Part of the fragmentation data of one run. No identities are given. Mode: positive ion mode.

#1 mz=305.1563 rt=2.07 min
94.0430;5.4
110.0710;5.9
122.0375;12.2
131.0899;7.5
137.0604;29.2
138.0679;12.8
139.0420;5.5
153.0719;5.0
159.0035;5.9
177.0699;6.9
191.0738;6.7
195.9967;5.7
198.0674;5.7
209.1205;6.7
214.1032;7.6
242.0757;5.7
269.0667;7.3
305.1568;100.0

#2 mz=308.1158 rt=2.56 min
82.0413;4.9
91.0756;5.0
109.0663;5.2
119.0492;4.9
121.0452;43.1
127.0361;24.2
128.0412;5.3
129.0469;4.7
139.0353;29.3
140.0420;6.9
141.0119;8.6
141.0517;13.3
151.0351;16.7
153.0379;6.0
166.0482;5.3
167.0738;5.0
169.0465;59.6
169.0797;5.0
170.0487;13.3
171.0481;5.5
173.0488;12.8
174.1328;5.6
179.0763;5.8
181.0485;4.9
183.1041;6.6
184.0539;4.6
187.0548;7.1
193.0628;8.4
200.0602;7.8
201.0716;4.6
220.0682;100.0
221.0697;14.6
236.1419;5.2
237.9816;5.9
238.0779;62.0
239.0793;14.5

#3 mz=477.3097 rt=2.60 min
87.0466;29.1
89.0624;95.2
89.0798;49.5
90.0674;35.0
107.0459;30.1
115.0378;34.0
127.0785;33.0
133.0858;100.0
137.0618;30.1
155.0728;30.1
156.0146;35.0
164.9835;26.2
175.0775;29.1
176.0433;34.0
177.1089;65.0
178.1129;37.9
181.0508;26.2
201.0444;41.7
203.1053;30.1
206.9691;29.1
221.0512;32.0
237.0887;32.0
250.0853;39.8
258.1549;29.1
267.1143;30.1
267.1556;43.7
271.1111;35.9
281.1020;31.1
283.0418;32.0
298.1370;38.8
307.1024;30.1
310.2022;29.1
416.2527;34.0
459.2701;50.5
460.2791;42.7
467.3057;29.1

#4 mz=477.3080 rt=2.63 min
89.0595;100.0
90.0655;22.4
94.0684;22.4
97.0644;23.0
105.0750;17.2
120.0944;17.8
123.0830;21.3
131.0726;23.0
133.0351;17.8
133.0858;87.9
134.0872;19.5
137.0602;36.8
150.0944;18.4
177.1109;51.2
203.0712;23.0
205.0997;20.7
218.0844;17.8
223.0531;17.2
237.0896;21.3
243.1179;21.3
251.0751;18.4
263.1285;18.4
264.0912;19.0
269.1517;17.8
271.0984;17.2
279.1422;25.3
281.1200;21.8
282.0911;20.7
298.1851;18.4
358.9935;17.8
363.1788;20.7
367.0830;17.8
377.0007;19.5
459.2791;19.0
460.2885;24.7
475.3234;23.0

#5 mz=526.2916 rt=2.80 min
95.0873;8.9
120.0792;7.2
134.0639;7.6
137.0617;9.6
145.0961;7.8
151.0369;12.6
152.0476;8.7
163.0747;12.2
165.0950;8.5
181.0481;35.0
185.0776;7.6
220.1180;7.2
243.1036;8.0
253.1431;7.0
259.1734;8.9
265.0919;7.8
265.1430;7.4
266.0764;7.2
266.9997;8.5
267.1551;61.3
268.1588;7.2
269.1465;7.8
275.1076;6.7
281.1339;7.2
282.1078;6.7
282.1427;8.3
283.1510;16.3
284.1109;7.6
306.1051;12.4
309.1684;6.7
325.0959;8.0
354.1013;8.7
359.0690;7.0
413.0654;8.7
481.1088;7.8
526.2903;100.0

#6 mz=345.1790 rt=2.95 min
95.0871;9.2
97.0311;9.2
100.0516;10.1
107.0871;8.9
109.0638;11.7
122.0412;19.3
133.0398;10.1
133.0671;22.9
135.0291;9.8
135.1058;11.2
137.0608;100.0
142.0277;10.6
143.0895;9.5
145.0650;19.5
149.0602;10.6
151.0750;9.5
151.1135;12.3
160.0575;11.7
163.0754;18.7
168.0792;10.6
177.0894;21.5
181.0486;18.2
181.0860;9.5
182.0577;11.7
190.0869;10.6
193.0527;21.5
199.0605;10.9
203.1030;12.0
208.0880;11.2
211.0343;10.1
237.0812;12.3
245.0676;11.7
263.1104;11.7
274.1506;10.3
303.1419;23.2
305.1443;9.5

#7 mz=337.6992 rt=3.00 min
89.0601;31.4
95.0967;21.1
117.0686;21.8
119.0839;23.1
126.0456;21.8
128.1041;22.4
131.8662;20.5
133.0810;21.1
138.1246;21.1
143.1139;21.1
146.0956;22.4
163.0289;34.0
173.0779;21.1
181.0396;28.2
183.0231;28.9
189.0486;21.8
196.0843;39.1
199.0697;21.1
205.0881;25.6
207.0451;34.0
217.0855;21.8
221.1091;22.4
233.0698;62.8
239.0917;23.7
241.1114;22.4
245.0723;36.5
251.0821;100.0
260.1647;23.7
262.1175;26.3
277.0950;46.2
277.1401;28.2
279.1609;26.9
315.1554;73.0
315.6588;23.1
321.1220;46.8
321.2167;24.4

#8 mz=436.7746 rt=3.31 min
87.0457;4.8
89.0582;7.5
97.0644;4.9
102.0673;10.2
115.0421;5.2
124.0804;4.5
125.0594;4.8
133.0873;11.4
136.0751;4.4
166.1227;4.9
167.0738;4.8
177.1149;15.3
179.1163;5.1
182.0543;4.5
183.1149;4.9
190.0869;4.4
191.0298;4.9
209.1494;4.5
213.0933;12.6
221.1390;10.2
249.1131;12.0
249.1509;4.5
253.9899;5.1
255.1000;4.9
275.0793;4.4
277.0923;5.1
306.1924;11.3
337.2011;4.7
348.0901;4.7
393.1613;5.6
408.2711;4.5
418.0750;4.4
420.2359;4.5
434.2514;4.5
435.2547;100.0

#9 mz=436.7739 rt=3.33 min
83.0941;3.6
89.0611;3.2
121.1026;3.4
125.0619;3.0
133.0872;5.4
148.0713;3.1
161.0591;3.0
173.0936;4.5
179.0975;3.4
189.1297;3.2
191.1397;3.4
204.0770;4.5
215.1432;3.1
229.1044;3.1
231.1647;3.0
258.1163;3.0
278.1148;3.6
295.1767;3.0
326.1594;3.1
419.1990;3.4
435.2559;100.0

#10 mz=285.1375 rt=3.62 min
96.0136;4.2
102.9849;5.9
103.0537;4.2
107.0492;100.0
108.0520;15.3
121.0637;9.7
123.0782;3.8
132.0560;3.8
132.0950;5.3
133.0686;6.2
134.0685;4.3
137.0035;4.2
143.0861;5.2
147.0825;6.3
147.1215;4.6
161.1008;6.6
200.0742;4.8
207.0477;5.9
215.9516;4.3
233.0675;15.3
256.1111;4.8
257.1191;4.3
264.1147;5.0

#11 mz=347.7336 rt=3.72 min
84.0407;39.7
85.0387;42.3
89.0628;42.3
99.0798;48.7
101.0580;43.6
109.0829;44.9
109.0974;43.6
123.0810;75.7
124.0859;51.3
127.1092;100.0
133.0696;42.3
136.0751;44.9
137.0455;48.7
141.0918;48.7
165.1272;59.0
174.0688;41.0
178.1279;47.4
193.1583;69.2
196.0859;41.0
205.0939;43.6
207.1396;47.4
211.2483;51.3
213.1136;41.0
225.0892;41.0
228.1409;48.7
229.0743;47.4
233.0307;48.7
239.1350;43.6
249.1457;57.7
251.0769;64.1
251.1225;47.4
265.1027;43.6
275.1957;50.0
277.0920;96.2
295.1084;51.3
337.0327;44.9

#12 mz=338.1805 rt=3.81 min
105.0689;41.0
110.0459;42.0
120.0792;38.0
125.0216;59.0
125.0639;46.0
133.0628;34.0
133.0861;39.0
134.0985;35.0
137.0595;41.0
141.0469;37.0
153.0660;35.0
155.0642;37.0
161.0643;77.0
167.0712;36.0
171.0628;36.0
171.2229;45.0
186.0828;35.0
187.0923;44.0
189.0422;100.0
199.0934;41.0
207.0529;50.0
215.0839;36.0
233.0694;52.0
235.0730;34.0
241.1193;51.0
251.0850;58.0
262.0991;52.0
287.1462;53.0
294.1446;38.0
313.6702;35.0
317.1859;41.0
331.1746;65.0
335.1717;34.0
335.6701;53.0
336.1906;69.0
336.2546;35.0

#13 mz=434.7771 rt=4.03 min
88.9802;50.0
89.0610;56.6
93.0718;69.7
103.0375;48.7
115.0783;55.3
121.1029;46.1
124.0890;51.3
133.0853;100.0
153.0955;56.6
159.1165;48.7
171.1020;65.8
175.0854;52.7
177.1115;68.4
181.0520;64.5
207.1296;50.0
213.1118;56.6
221.1152;53.9
227.1311;60.5
239.1537;80.3
247.1246;51.3
263.0790;72.3
263.1191;60.5
284.1619;55.3
287.1676;52.7
288.1505;56.6
319.1530;64.5
333.1577;81.6
335.1831;48.7
337.1023;51.3
377.2295;68.4
383.1154;52.7
417.2623;59.2
418.2580;52.7
419.2712;65.8
433.2191;72.3
433.2582;100.0

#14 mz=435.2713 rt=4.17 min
111.0804;7.7
123.0831;10.0
125.0972;7.1
135.0780;5.8
139.0977;6.7
149.0253;5.6
149.0586;8.3
155.0941;5.6
161.0947;5.6
167.0694;6.3
171.0458;5.5
173.0975;5.3
177.0859;5.6
183.0664;5.2
189.1107;6.9
203.1054;6.1
203.1252;5.6
213.1150;5.6
241.0702;6.9
245.0688;6.9
247.1401;5.2
257.1647;5.2
261.1585;5.5
269.1060;5.3
284.1721;5.5
291.1902;6.4
335.1761;6.9
377.2275;7.5
387.1292;5.5
415.2479;5.5
416.2285;5.3
417.2640;17.9
419.2544;5.6
433.2259;7.4
433.2526;17.7
435.2703;100.0

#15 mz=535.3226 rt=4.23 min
121.1029;7.6
147.0746;8.2
149.0963;7.8
161.0971;7.6
177.1181;9.0
179.1429;7.4
181.0457;7.6
211.1586;7.8
223.0888;11.3
247.1838;7.8
251.1221;7.2
273.1391;10.1
279.0755;8.0
279.1595;9.0
283.0819;10.7
307.1220;7.2
311.1779;9.4
318.0730;7.6
319.1003;10.1
323.1806;8.8
326.1072;7.4
327.1176;7.4
335.1436;9.0
379.2428;8.8
399.2555;9.0
401.2316;8.4
419.2044;12.9
419.2355;11.3
420.2308;8.2
459.2610;7.8
477.2512;10.5
517.2736;12.5
517.3196;10.3
519.3286;9.4
533.3089;32.4
535.3222;100.0

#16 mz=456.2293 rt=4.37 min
109.1023;40.4
123.0462;22.8
132.0561;24.3
145.0745;22.1
151.0718;37.5
153.0930;24.3
161.1046;22.1
171.0356;27.2
171.0951;29.4
175.1120;19.1
183.1010;22.8
187.0704;22.1
187.1139;25.0
191.1012;25.7
195.1038;19.9
199.1063;23.5
201.1250;22.8
212.1004;27.2
213.1571;23.5
233.0762;22.1
233.1166;31.6
241.1037;22.1
246.1360;23.5
251.0877;22.8
257.1542;22.1
265.1026;24.3
269.0698;22.1
321.1668;39.7
339.1241;20.6
383.2556;24.3
402.1535;22.1
410.2239;18.4
413.1664;22.1
453.2233;26.5
454.2118;25.0
456.2236;100.0

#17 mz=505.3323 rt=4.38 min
99.0453;9.3
111.0425;9.0
126.0680;8.3
126.0948;9.0
133.1063;8.3
139.0421;14.0
145.0937;8.5
151.9985;9.3
155.1077;12.0
163.1128;8.3
169.1030;8.5
177.0937;9.3
181.1174;11.2
189.1142;15.5
191.1063;16.5
207.0636;8.5
213.0670;9.3
215.1259;14.0
225.1488;10.0
227.1252;15.5
229.1195;8.3
245.1376;18.2
283.1258;11.7
287.8699;8.3
301.1648;8.3
324.0641;8.3
333.1685;15.2
335.1853;11.2
338.1743;9.0
349.1868;14.0
351.1842;10.0
360.1413;9.3
461.2574;8.8
503.1967;8.5
503.2607;12.2
505.3320;100.0

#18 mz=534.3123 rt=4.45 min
75.0260;4.0
89.0601;16.3
115.0777;6.0
119.0533;25.1
120.0515;4.7
133.0861;27.3
134.0894;4.7
139.0741;4.3
147.0486;17.4
149.0458;34.1
150.0465;5.1
151.0264;4.1
159.1008;5.1
163.0781;14.3
165.0599;3.8
167.0553;100.0
168.0578;11.5
169.0353;32.2
171.0277;4.3
177.0398;10.7
177.1127;4.0
189.0921;3.8
195.0500;22.1
196.0502;6.3
207.1054;10.8
207.1381;3.8
215.1327;4.3
233.1226;4.2
237.1007;5.1
251.1309;10.4
277.1459;4.3
327.1966;4.8
393.2179;4.3
425.2557;4.3
477.2973;4.0
534.3113;7.5

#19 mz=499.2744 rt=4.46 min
95.0909;9.1
108.0888;7.8
117.0370;8.7
119.0513;10.7
123.0807;8.0
145.0721;7.3
146.0885;7.8
149.0479;26.7
150.0455;13.5
150.0992;10.5
165.0901;9.1
166.0739;8.2
167.0553;100.0
168.0541;20.8
169.0346;50.9
170.0363;10.0
171.0092;7.3
177.0387;11.2
177.1322;8.9
187.0240;8.4
189.0256;7.5
209.0949;7.8
209.1204;7.3
229.1496;8.0
231.1405;7.3
236.1050;9.4
263.0799;8.9
273.2312;7.5
300.9562;8.2
310.1179;7.8
339.2224;8.0
372.1366;7.5
415.2658;8.0
427.2397;8.2
496.2946;10.7
497.2257;11.6

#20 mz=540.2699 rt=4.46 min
89.0533;4.1
101.0620;4.2
107.0840;4.0
111.0404;3.8
127.1128;3.8
129.0571;4.6
133.1001;8.3
143.1095;3.8
144.0784;4.1
147.0794;5.5
147.1148;6.9
149.0444;8.9
151.0240;5.8
153.0954;4.7
163.1094;3.8
167.0546;45.6
169.0340;16.4
175.0729;6.5
175.1169;7.1
179.1065;3.8
195.0516;13.2
207.1409;3.9
227.1103;3.8
284.1081;4.2
287.1236;4.4
297.1302;3.8
315.1319;4.5
319.1536;3.8
325.2123;4.2
349.7005;3.9
351.2081;4.6
366.1906;4.0
519.3152;3.9
537.3403;5.7
538.3408;7.9
540.2710;100.0

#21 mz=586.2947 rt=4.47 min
583.2923;100.0
584.2971;92.5
586.2964;10.9

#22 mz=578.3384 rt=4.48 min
87.0454;3.9
89.0609;13.5
90.0645;5.2
109.1060;3.7
115.0766;5.4
119.0533;24.0
120.0510;4.4
133.0857;25.4
145.0680;5.9
147.0473;17.8
148.0509;4.5
149.0445;43.9
151.0223;9.6
163.0778;23.4
165.0577;10.2
167.0550;100.0
168.0562;14.5
169.0340;27.8
170.0374;9.5
175.0617;4.7
177.0400;9.3
177.1116;7.3
187.1140;4.2
189.0951;14.8
193.0715;8.6
195.0515;30.0
207.1053;22.1
209.1096;5.8
227.1287;3.8
237.0967;5.2
251.1304;12.4
281.1215;5.7
365.1845;3.8
437.2503;4.2
469.2804;5.2
578.3311;4.6

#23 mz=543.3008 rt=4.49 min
89.0603;4.7
91.0585;4.7
103.0172;4.7
119.0536;6.7
123.0807;8.2
133.0856;5.1
149.0450;44.5
150.0430;6.5
167.0548;100.0
168.0588;14.2
169.0345;49.8
170.0336;10.5
175.0609;8.5
177.0394;16.1
180.1117;5.5
183.0932;5.0
184.0709;8.2
195.0509;40.5
196.0470;6.7
196.0803;4.6
197.0469;7.5
199.1023;4.9
209.1176;5.1
229.0773;5.2
231.1193;5.9
245.1348;4.6
247.1317;4.9
258.1611;4.7
267.1102;4.7
281.1264;8.5
282.2047;6.8
299.1555;6.0
447.3037;4.6
484.2017;5.2
527.3125;7.6
541.2667;4.6

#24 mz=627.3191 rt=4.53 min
57.0258;1.6
89.0588;2.5
91.0604;1.6
99.0461;2.5
119.0513;2.7
149.0454;5.7
151.0188;2.6
151.0777;1.7
151.1134;1.6
166.0918;1.7
167.0553;20.9
169.0361;8.3
169.0797;1.8
173.1004;3.1
175.0637;2.0
195.0490;7.3
196.1380;1.8
207.1030;2.7
209.0782;2.5
215.1277;1.7
225.0920;1.7
227.1283;2.4
233.1248;2.3
267.1037;1.6
281.1285;2.9
291.0853;1.7
297.1061;1.6
321.2274;1.7
325.1728;1.7
393.2654;3.1
439.2396;2.6
455.2017;1.9
552.3141;1.6
624.0370;2.8
625.3615;3.8
627.3185;100.0

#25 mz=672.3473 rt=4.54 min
119.0529;1.4
133.0918;1.6
149.0442;1.6
167.0572;2.4
169.0515;1.9
207.1063;1.2
538.9354;1.2
672.3487;100.0

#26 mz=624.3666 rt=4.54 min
167.0561;9.2
169.0348;3.1
245.9418;3.8
331.9508;5.8
393.9691;3.7
413.9763;4.5
455.9837;5.4
475.9917;5.5
477.9878;10.6
540.0063;18.9
558.0139;7.0
621.3916;3.1
622.0294;100.0

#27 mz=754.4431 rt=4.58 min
87.0446;8.5
89.0615;22.3
115.0772;8.4
119.0522;25.0
131.0710;5.0
133.0859;60.7
134.0907;5.4
145.0683;7.8
147.0468;19.6
149.0450;31.7
151.0397;6.2
159.1011;11.2
163.0784;20.8
165.0593;7.5
167.0554;100.0
168.0551;14.5
169.0344;19.3
175.0615;6.4
177.0396;8.5
177.1113;20.0
189.0930;19.2
191.0748;5.2
193.0707;9.7
195.0502;30.1
196.0520;6.2
207.1051;28.2
208.1059;5.9
221.1393;7.1
233.1194;9.8
237.0967;9.0
251.1308;27.2
281.1230;11.1
295.1586;10.2
603.3309;7.1
645.3842;11.2
754.4432;33.0

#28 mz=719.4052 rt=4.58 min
89.0598;12.5
119.0516;12.4
120.0573;9.0
133.0848;13.0
139.0742;9.8
147.0450;12.4
149.0462;24.3
150.0417;7.5
151.0230;9.8
152.0249;8.3
163.0788;10.7
167.0555;100.0
168.0532;19.4
169.0349;64.6
170.0356;8.1
175.0607;14.2
177.0397;19.1
177.1114;14.0
181.0832;9.4
184.0707;16.0
191.0737;8.5
193.0701;13.4
195.0502;70.4
196.0485;14.7
197.0498;9.8
215.1308;8.1
237.0938;8.3
251.1299;8.6
281.1228;11.1
305.0833;10.4
319.0907;8.6
351.2179;7.2
422.2194;8.3
470.2807;9.4
716.3741;53.1
717.3766;58.4

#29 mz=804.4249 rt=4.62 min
119.0556;5.7
133.0875;8.1
137.0609;5.7
149.0478;8.0
149.9235;4.8
159.1014;7.0
163.0804;5.2
165.0489;5.2
167.0562;20.8
169.0499;5.8
175.0553;4.9
177.1165;7.6
189.0502;4.9
193.0665;7.1
195.0478;10.6
207.1037;5.8
216.1242;5.2
281.1273;5.8
303.1751;4.9
307.1545;5.1
315.1551;5.7
339.6920;5.5
357.1342;4.9
377.1977;6.5
383.1268;6.2
451.2546;6.4
511.2247;5.4
561.3454;5.4
566.2489;5.2
608.1978;5.4
683.6960;4.9
744.3622;5.4
778.4240;5.7
801.4261;6.1
801.4745;5.4
804.4271;100.0

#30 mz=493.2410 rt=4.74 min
95.0880;4.3
99.0481;4.5
126.0613;4.5
131.0869;4.5
138.0310;5.1
139.0507;5.7
139.0762;4.6
147.0746;6.9
149.0981;4.8
153.0930;6.3
159.1193;5.7
179.1082;8.3
190.1307;5.1
195.1050;5.1
204.9028;5.7
209.0773;7.0
213.0205;4.6
217.0915;4.9
229.1521;4.6
241.1562;5.1
245.1413;5.1
249.0344;4.9
249.1115;10.6
254.0595;4.8
319.1820;5.2
327.0969;4.8
333.1741;4.6
335.1797;4.3
343.1018;5.2
393.2164;5.1
439.1640;4.3
443.3954;4.9
473.2499;4.9
491.2252;4.6
491.2961;8.3
493.2394;100.0

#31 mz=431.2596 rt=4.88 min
101.1041;2.6
109.0663;4.5
109.1017;2.5
125.0967;4.1
146.1006;2.6
148.0932;2.6
149.0935;2.5
155.1103;2.5
161.0989;1.7
177.0144;2.9
177.1276;2.1
183.0314;2.8
198.0513;2.5
245.1430;2.0
247.1276;3.6
270.9320;2.8
277.2124;2.5
287.1492;3.1
288.1465;2.1
291.1962;2.1
313.1273;3.4
317.1672;3.9
319.1915;2.1
323.1330;2.6
331.1290;2.4
331.1783;1.6
333.1667;1.6
355.1184;2.4
371.2120;1.7
399.7134;3.0
415.2329;1.7
417.2623;1.9
429.2614;3.0
431.2615;100.0

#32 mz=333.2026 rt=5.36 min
79.0546;5.1
93.0571;4.5
95.0825;5.2
97.0683;4.5
104.9771;4.3
105.0077;4.1
105.0339;54.7
106.0393;7.0
109.0996;4.4
131.0877;4.1
137.1353;6.5
147.1206;5.6
149.0267;6.3
149.0599;100.0
150.0634;7.0
188.0664;4.3
265.2713;4.1
267.0377;3.8
274.0207;3.0
275.2596;4.1
278.0531;5.8
285.0488;4.7
295.2842;5.6
296.2934;4.7
303.0567;9.1
321.0641;12.5
322.0705;3.6

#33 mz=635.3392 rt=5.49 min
79.0563;7.7
109.1037;9.0
125.0974;10.0
135.1136;11.5
149.1334;7.7
153.0881;9.2
164.0705;12.7
173.1296;12.9
177.0938;7.5
183.0960;8.3
189.1124;16.1
199.1317;10.0
203.1067;7.5
203.1503;7.7
227.1276;35.7
245.1392;11.9
249.1098;42.2
251.1243;9.0
277.1440;7.7
289.1508;8.1
289.2908;7.9
327.1546;9.0
333.1667;9.8
337.1571;9.2
357.1432;7.9
383.2167;11.3
397.2148;9.6
402.1976;7.7
409.2209;22.3
411.2353;7.9
447.2399;24.2
449.2479;7.5
475.2266;11.9
575.3591;7.5
633.3515;28.8
635.3363;100.0

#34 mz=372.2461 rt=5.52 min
85.0276;7.3
95.0890;7.7
123.1117;6.4
133.1063;7.3
137.1299;4.9
187.1139;8.2
195.1083;6.9
198.1100;9.4
211.2099;15.0
217.0768;9.7
217.1120;7.7
227.0653;7.1
255.2314;64.6
256.2364;6.4
268.2634;100.0
269.2691;45.5
270.2746;6.7
277.1496;8.8
283.1255;6.4
316.1332;6.9
372.2469;10.3

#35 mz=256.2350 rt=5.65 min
91.0585;10.7
100.1133;13.0
111.1140;9.3
114.1320;12.8
122.1041;9.6
156.0742;9.6
183.0988;11.0
184.1969;7.8
226.2500;14.2
240.2411;10.4
240.2681;100.0
241.2753;10.1

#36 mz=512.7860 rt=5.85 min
107.0789;3.3
139.1095;3.1
142.0752;3.1
165.1283;3.4
167.1073;7.4
213.1107;4.2
221.1533;3.7
223.0616;3.8
227.1215;5.0
240.2656;6.3
258.2780;100.0
259.2791;5.8
301.0566;3.3
312.1766;3.3
353.1989;3.1
364.1207;3.5
408.1584;3.2
429.3167;14.9
430.3225;33.1
431.3259;5.4
443.3076;3.1

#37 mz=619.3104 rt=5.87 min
89.0606;5.9
95.1065;2.9
123.0831;4.5
130.0864;2.8
133.0874;8.8
161.0990;3.3
177.1108;4.5
181.1343;2.9
195.1379;4.0
227.1264;12.1
248.9174;3.5
248.9792;4.8
269.9400;3.0
331.9568;5.2
334.9450;3.3
351.9642;4.6
358.2281;2.7
373.9662;3.3
393.9682;5.3
411.3108;3.0
413.9770;3.1
415.2458;3.1
415.9698;8.3
455.9912;8.1
457.9835;2.9
475.9932;6.5
477.9908;9.3
499.3607;7.5
540.0064;23.9
540.3398;3.1
540.9998;4.0
555.4308;2.7
558.0154;11.3
602.0200;3.4
617.3680;4.6
619.3090;100.0

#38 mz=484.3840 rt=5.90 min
89.0610;100.0
105.0723;98.0
106.0838;66.0
107.0871;78.0
113.0515;68.0
125.1021;56.0
142.9428;80.0
148.1223;68.0
149.1347;76.0
151.1184;62.0
155.1426;86.0
157.0987;62.0
158.1059;62.0
175.0723;64.0
185.1308;80.0
187.1113;64.0
189.1600;78.0
193.0692;82.0
201.1702;62.0
227.1255;90.0
234.1356;62.0
237.1498;62.0
243.9633;60.0
249.1586;66.0
259.1606;98.0
285.2070;68.0
319.2072;64.0
324.2006;78.0
331.1942;94.0
340.1733;62.0
349.1982;60.0
367.2971;78.0
376.2489;74.0
403.2448;62.0
425.7734;68.0
481.4321;70.0

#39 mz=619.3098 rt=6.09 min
105.0750;1.1
107.0829;1.0
125.0972;2.2
125.9925;1.2
153.0141;1.1
189.1124;1.4
204.9741;1.1
239.0903;1.0
240.0998;1.5
251.1295;2.2
287.9478;1.0
290.9267;1.6
321.2394;1.0
327.9547;1.4
331.9517;1.9
351.9608;2.0
373.9575;1.2
379.2001;1.4
393.9669;2.8
411.9727;1.2
413.9800;1.1
415.9720;2.5
455.9861;1.2
457.9779;1.5
458.0087;1.3
475.9933;2.3
477.9881;3.2
499.3602;6.9
540.0045;8.9
541.0158;1.1
558.0150;2.9
559.0197;1.2
567.3206;1.1
589.3109;1.3
617.3653;2.0
619.3093;100.0

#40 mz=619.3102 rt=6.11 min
125.0963;1.4
125.9912;2.2
165.0080;1.5
167.1114;1.4
184.9681;2.1
187.1466;1.3
189.1133;1.6
227.1261;1.8
235.1377;1.5
248.9715;1.2
287.1523;1.3
297.2396;3.7
307.2104;2.3
329.9552;1.6
331.9567;1.6
351.9611;1.6
389.2397;1.2
393.9711;3.0
397.2220;1.9
413.9789;2.2
415.2368;1.2
415.9740;3.4
432.2601;1.7
455.9879;2.7
475.9875;2.2
477.9900;2.8
499.3595;6.2
500.3655;2.9
539.3582;1.8
540.0032;12.5
541.0145;2.3
558.0179;4.5
559.0254;1.6
617.3497;1.8
617.4085;2.5
619.3098;100.0

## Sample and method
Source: Homo sapiens
Instrument: maXis
Run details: time: clinic visit; extract: methanol 100%; method: reverse phase C18, ESI positive, maXis Impact HD; clinical group: transplant recipients, chronic illness; treatment: immunosuppressant therapy after organ transplant; material: hand skin swab; side: Right
Study: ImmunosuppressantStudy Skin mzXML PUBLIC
